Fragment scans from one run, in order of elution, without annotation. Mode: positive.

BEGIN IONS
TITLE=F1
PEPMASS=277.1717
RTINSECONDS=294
77.069 723
116.970 620
162.161 293
165.047 551
165.126 585
167.086 999
205.986 500
210.105 792
219.213 551
233.082 982
255.168 672
255.219 706
256.113 758
257.162 224
258.210 224
275.104 792
275.152 517
275.182 672
END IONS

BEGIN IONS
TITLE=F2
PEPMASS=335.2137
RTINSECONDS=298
86.954 65
97.099 86
131.088 67
162.090 104
189.225 29
192.055 82
192.094 53
197.102 61
211.099 84
218.115 86
230.072 73
237.165 65
245.210 80
277.206 24
297.157 59
297.257 59
316.288 133
323.221 51
330.984 33
333.131 59
333.174 163
333.203 175
333.672 51
335.218 999
END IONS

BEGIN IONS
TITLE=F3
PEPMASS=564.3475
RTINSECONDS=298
163.077 286
194.787 247
201.162 275
243.154 269
291.201 297
302.907 331
317.139 275
321.196 280
323.139 280
335.212 275
335.697 303
383.206 264
407.241 286
411.138 264
445.252 303
455.073 292
495.237 258
503.173 275
503.991 382
509.321 247
539.745 253
545.291 342
554.294 325
558.279 253
561.262 286
561.303 258
561.345 556
562.340 999
END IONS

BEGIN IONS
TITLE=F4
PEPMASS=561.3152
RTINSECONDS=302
111.081 444
135.006 389
144.993 365
147.078 389
175.986 452
213.113 349
227.130 373
278.231 373
296.701 357
355.205 610
356.211 587
369.230 563
373.220 999
383.208 491
397.215 436
401.215 595
422.256 412
473.692 444
501.002 476
525.298 436
532.529 420
542.792 634
543.318 436
544.290 380
544.329 444
547.345 389
558.063 491
559.316 738
END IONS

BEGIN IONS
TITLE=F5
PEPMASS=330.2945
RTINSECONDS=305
111.092 248
111.912 259
128.980 238
137.014 228
157.090 228
179.030 248
192.110 233
193.052 207
201.120 223
205.108 254
212.210 254
217.121 212
227.121 207
228.229 228
233.228 228
243.132 238
261.196 243
264.279 238
267.274 243
273.162 290
275.205 243
281.150 238
284.020 233
294.279 999
295.281 502
309.149 223
312.291 212
313.277 212
END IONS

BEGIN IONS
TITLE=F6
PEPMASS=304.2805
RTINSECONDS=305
105.003 147
122.080 118
125.098 112
130.083 140
161.098 115
182.099 121
182.142 128
195.104 195
217.100 144
226.102 144
233.219 140
236.112 188
238.273 147
248.000 150
251.251 160
256.155 140
256.265 137
268.150 185
268.262 418
269.102 150
270.279 118
273.146 118
282.041 150
286.275 424
287.275 140
289.216 150
302.277 131
304.284 999
END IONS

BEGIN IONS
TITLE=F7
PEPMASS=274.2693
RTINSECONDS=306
112.116 200
127.111 239
138.132 244
139.076 239
160.135 422
179.027 205
181.123 228
189.129 233
195.104 322
202.919 344
236.088 261
238.253 233
255.152 178
256.262 999
256.977 61
257.267 183
258.271 166
272.193 67
272.271 216
272.298 200
END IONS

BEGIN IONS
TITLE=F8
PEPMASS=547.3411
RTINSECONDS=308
116.104 808
125.102 691
143.075 764
149.132 646
151.974 632
179.072 691
199.141 661
203.109 735
229.933 720
245.144 735
260.129 632
275.126 602
306.875 867
388.243 705
431.502 705
433.327 646
449.280 676
469.992 720
478.051 617
508.486 676
517.994 764
526.491 735
526.530 676
528.006 999
535.518 764
544.647 764
545.345 617
547.348 823
END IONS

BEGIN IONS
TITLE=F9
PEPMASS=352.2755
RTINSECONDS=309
101.066 832
114.951 333
142.016 500
144.132 907
156.191 611
163.115 907
163.156 222
178.080 981
190.099 500
235.104 795
248.191 981
252.050 555
256.917 999
266.754 629
271.081 629
272.153 666
294.170 462
309.170 851
313.288 758
316.197 481
317.164 500
332.162 370
333.193 352
350.276 981
END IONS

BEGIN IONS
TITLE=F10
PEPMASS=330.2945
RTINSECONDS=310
115.103 76
119.086 69
123.118 88
127.118 65
132.081 70
134.085 63
136.993 65
155.106 67
186.142 82
195.067 66
197.090 69
206.827 65
211.203 77
215.043 70
217.141 83
219.045 70
228.096 73
229.213 65
233.155 77
252.268 85
264.270 119
277.254 162
287.174 82
294.280 999
295.280 253
312.289 132
313.294 76
328.318 70
END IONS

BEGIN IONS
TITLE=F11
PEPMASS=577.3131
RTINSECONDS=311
83.110 444
107.054 515
197.099 484
217.144 494
228.138 706
245.145 484
261.157 505
266.104 494
283.138 505
291.195 454
333.164 535
345.347 444
363.178 464
369.228 615
370.259 494
383.128 515
397.660 444
404.255 494
415.222 999
440.265 857
444.341 847
469.332 575
487.732 464
539.319 565
540.393 525
557.322 948
575.334 565
575.385 474
END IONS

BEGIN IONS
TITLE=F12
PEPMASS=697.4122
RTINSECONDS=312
108.092 317
132.086 420
133.087 420
154.158 317
184.016 373
191.176 309
200.883 380
201.125 325
211.099 420
223.099 309
249.152 349
255.067 333
274.169 301
340.071 349
427.272 301
438.188 301
469.263 468
501.291 389
504.254 333
509.317 365
513.163 317
522.296 373
615.383 373
655.337 325
669.874 325
679.402 317
695.380 555
697.421 999
END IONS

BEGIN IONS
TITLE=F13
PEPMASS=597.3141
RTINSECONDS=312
116.063 471
118.098 494
125.099 516
155.105 562
175.134 482
177.115 494
201.083 609
208.864 505
217.108 505
227.135 551
231.084 551
236.136 620
241.141 539
267.137 471
275.819 700
292.912 620
298.167 574
349.133 459
365.183 516
379.688 494
397.235 516
458.752 539
469.134 620
529.072 631
565.610 539
579.315 471
581.365 494
595.341 999
END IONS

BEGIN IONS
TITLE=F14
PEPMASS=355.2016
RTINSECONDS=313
145.108 379
154.029 351
171.026 462
172.108 416
183.159 361
209.048 509
213.058 564
223.027 426
246.242 416
276.143 324
283.031 416
289.127 278
293.208 407
295.191 324
307.220 546
307.667 398
313.312 481
317.174 342
317.245 416
318.959 462
333.182 333
335.182 314
336.192 342
337.219 453
353.193 629
353.228 472
353.287 324
355.207 999
END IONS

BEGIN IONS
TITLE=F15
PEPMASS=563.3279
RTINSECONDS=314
129.018 352
139.114 394
157.084 613
164.940 336
183.981 386
233.097 386
255.101 403
264.195 327
282.158 420
308.253 428
317.171 336
336.214 403
337.178 327
375.249 420
403.247 352
419.198 336
421.230 369
422.255 336
493.135 445
507.342 327
525.357 336
526.836 327
543.311 352
544.325 378
546.311 386
547.349 327
561.341 999
561.383 722
END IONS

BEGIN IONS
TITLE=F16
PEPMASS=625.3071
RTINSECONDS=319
80.113 448
98.107 471
121.101 448
162.140 482
212.086 586
223.108 517
227.135 471
229.089 643
231.075 563
243.110 528
258.917 448
296.016 620
340.279 666
340.317 482
341.100 631
397.223 517
431.246 494
437.205 471
470.156 471
476.129 574
494.232 528
510.981 574
512.373 540
517.767 631
525.982 505
565.330 459
591.359 643
623.317 999
END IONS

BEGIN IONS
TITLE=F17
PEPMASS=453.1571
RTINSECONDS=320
124.124 513
141.054 473
180.075 447
188.017 460
220.098 697
220.987 565
223.075 578
239.060 486
243.117 644
266.243 683
267.095 394
273.175 473
311.062 447
317.167 420
318.974 578
320.172 973
334.181 486
345.206 420
350.171 539
352.125 618
353.134 473
387.189 631
393.302 500
433.166 539
433.323 683
451.180 526
451.226 526
451.273 999
END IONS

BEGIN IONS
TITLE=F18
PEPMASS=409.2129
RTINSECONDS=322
123.082 123
156.077 151
159.114 123
189.124 130
201.942 148
209.114 136
216.192 123
257.035 136
260.061 130
288.754 145
294.788 157
308.177 123
322.195 151
332.111 133
333.185 126
333.905 136
339.264 123
345.165 170
351.170 142
381.147 160
388.212 145
393.180 133
393.946 130
403.099 123
407.204 280
407.233 259
407.263 321
409.215 999
END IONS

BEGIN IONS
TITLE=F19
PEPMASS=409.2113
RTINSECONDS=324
132.968 295
151.070 348
201.936 333
205.012 295
237.104 356
254.117 318
270.976 462
283.197 272
296.986 318
323.210 310
350.156 333
361.235 363
361.928 303
370.328 227
371.159 197
372.257 318
377.284 356
380.185 250
392.971 227
393.279 159
393.350 189
397.949 295
401.263 166
406.362 303
407.189 272
407.240 999
407.271 590
407.321 197
END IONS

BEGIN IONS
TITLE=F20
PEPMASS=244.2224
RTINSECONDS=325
96.055 543
115.007 592
144.991 469
171.105 543
184.178 247
199.872 444
203.143 691
204.026 506
205.142 407
226.219 469
227.206 999
242.281 432
END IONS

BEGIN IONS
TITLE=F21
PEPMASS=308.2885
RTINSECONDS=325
96.023 941
104.047 960
139.997 826
153.026 615
153.124 769
163.105 730
177.083 615
191.108 960
193.118 980
200.860 442
205.196 672
212.939 692
222.885 538
228.180 653
245.128 403
245.191 826
253.252 999
256.190 711
266.203 769
273.175 730
276.266 672
278.280 653
281.310 423
290.244 519
290.290 865
293.140 826
293.205 672
306.377 672
END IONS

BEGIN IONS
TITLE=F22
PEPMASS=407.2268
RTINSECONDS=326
123.045 569
136.146 827
163.082 689
168.829 775
183.119 706
211.096 723
233.280 500
239.118 793
264.189 689
303.056 844
306.248 500
318.657 689
333.163 603
341.232 999
343.316 706
346.128 603
346.157 947
346.980 655
363.246 603
364.678 861
365.199 930
367.228 551
367.388 551
369.317 586
390.222 706
404.362 500
405.226 637
405.256 723
END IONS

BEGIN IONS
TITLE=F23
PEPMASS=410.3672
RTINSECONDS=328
95.086 248
104.120 207
185.041 177
194.981 230
198.179 266
210.148 213
237.098 431
241.089 248
243.769 272
250.156 307
265.147 219
282.054 278
302.145 254
322.238 272
323.110 242
334.312 201
349.226 219
350.346 254
360.162 266
365.233 278
368.129 207
373.240 189
376.314 230
393.342 189
401.718 301
408.231 230
408.265 225
410.373 999
END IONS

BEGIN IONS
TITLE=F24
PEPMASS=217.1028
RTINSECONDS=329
156.915 105
159.979 188
176.972 165
178.109 148
184.108 43
185.103 155
217.106 999
END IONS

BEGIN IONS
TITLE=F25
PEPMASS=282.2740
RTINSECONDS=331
91.060 389
117.086 169
147.119 266
153.129 357
167.214 266
177.160 259
177.916 266
183.137 318
183.938 421
187.074 195
205.866 305
216.186 272
217.082 305
217.202 214
223.105 214
234.193 266
236.155 279
242.962 208
244.238 208
247.249 136
252.050 156
252.270 947
253.265 298
254.054 259
264.269 999
265.306 259
275.330 214
280.186 272
END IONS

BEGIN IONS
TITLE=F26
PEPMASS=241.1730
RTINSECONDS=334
87.017 714
123.122 999
199.127 265
200.937 979
END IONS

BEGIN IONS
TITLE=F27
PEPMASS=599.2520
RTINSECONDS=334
142.937 171
207.136 211
217.153 162
273.133 320
286.854 189
286.969 171
311.125 590
311.164 207
316.321 189
337.281 216
351.196 175
385.242 175
415.235 171
420.173 203
443.230 180
461.767 198
466.238 248
489.246 180
496.868 171
503.352 171
511.367 234
513.236 248
564.815 185
586.380 203
596.184 175
596.330 171
597.001 194
599.258 999
END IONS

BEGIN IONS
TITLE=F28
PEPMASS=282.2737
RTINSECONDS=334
89.107 508
95.084 339
109.100 152
111.118 428
121.101 321
139.114 277
149.022 321
177.168 392
179.181 339
193.152 268
194.162 170
205.119 214
207.176 446
219.933 45
223.033 98
223.242 330
236.161 312
236.840 259
243.104 437
246.226 339
252.278 366
266.289 357
280.099 294
282.276 999
END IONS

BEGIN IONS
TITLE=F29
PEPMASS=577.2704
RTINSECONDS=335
142.944 225
192.149 217
211.122 150
223.126 186
227.131 252
233.119 186
309.156 190
311.124 999
312.133 155
314.233 150
356.189 186
356.219 181
373.125 239
387.241 159
396.205 159
397.215 150
401.223 164
498.915 212
502.179 181
509.339 199
523.357 172
534.681 164
558.373 168
560.364 159
560.539 186
575.240 177
575.319 292
575.493 186
END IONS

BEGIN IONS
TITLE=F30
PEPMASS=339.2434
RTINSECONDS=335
94.054 215
106.077 158
117.146 107
151.070 172
164.896 64
170.174 111
186.090 115
197.099 161
206.103 107
281.158 82
281.206 147
283.145 90
297.741 236
299.167 469
300.176 333
302.187 93
317.196 100
319.180 122
322.038 154
323.225 143
328.343 136
334.888 143
336.726 175
336.967 54
337.102 999
337.196 254
337.231 122
337.336 61
END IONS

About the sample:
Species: Homo sapiens
MS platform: maXis
Extract: ethanol-water (1:1)
Method: electrospray ionization (positive), C18 reverse phase, maXis Impact
Material: skin swab
Clinical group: healthy
Study: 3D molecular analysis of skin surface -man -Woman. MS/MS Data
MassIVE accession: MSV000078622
